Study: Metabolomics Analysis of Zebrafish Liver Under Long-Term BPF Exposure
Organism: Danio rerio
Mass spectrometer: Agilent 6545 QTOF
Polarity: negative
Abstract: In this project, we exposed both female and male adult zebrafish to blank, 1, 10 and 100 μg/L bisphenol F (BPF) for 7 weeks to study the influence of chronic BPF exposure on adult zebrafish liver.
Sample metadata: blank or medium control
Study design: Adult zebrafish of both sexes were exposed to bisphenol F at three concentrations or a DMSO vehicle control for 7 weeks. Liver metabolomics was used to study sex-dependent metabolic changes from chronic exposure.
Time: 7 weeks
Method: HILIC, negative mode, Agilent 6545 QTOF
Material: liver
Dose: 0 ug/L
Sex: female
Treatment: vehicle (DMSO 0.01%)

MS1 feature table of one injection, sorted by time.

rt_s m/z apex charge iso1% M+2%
20 490.962 2.9e2 - - -
25 84.990 2.9e2 - - -
27 490.961 2.4e2 - - -
36 240.871 4.0e2 - - -
36 279.936 3.4e2 - - -
37 174.956 3.5e2 - - -
39 135.972 3.6e2 - - -
39 143.036 3.2e2 - - -
41 135.946 3.7e2 - - -
42 173.047 2.9e2 - - -
42 470.009 2.5e2 - - -
43 210.933 3.8e2 - - -
44 201.958 2.9e2 - - -
46 476.840 2.4e2 - - -
48 238.109 3.2e2 - - -
48 475.842 2.7e2 - - -
48 256.087 2.5e2 - - -
49 411.090 3.9e2 - - -
56 425.258 4.1e2 - - -
57 315.137 4.1e2 - - -
58 388.253 3.9e2 - - -
58 386.238 3.1e2 - - -
58 238.109 3.0e2 - - -
59 125.900 4.3e2 - - -
60 871.533 4.2e2 - - -
61 297.244 4.2e2 - - -
61 328.158 3.2e2 - - -
61 251.202 3.1e2 - - -
61 295.228 2.8e2 - - -
62 239.064 4.3e2 - - -
62 348.186 4.1e2 - - -
62 182.989 4.1e2 - - -
62 239.130 3.8e2 - - -
62 812.521 3.7e2 - - -
62 810.515 3.4e2 - - -
64 896.545 3.7e2 - - -
64 832.600 3.5e2 - - -
65 884.596 3.3e2 - - -
65 807.560 3.2e2 - - -
65 862.542 2.8e2 - - -
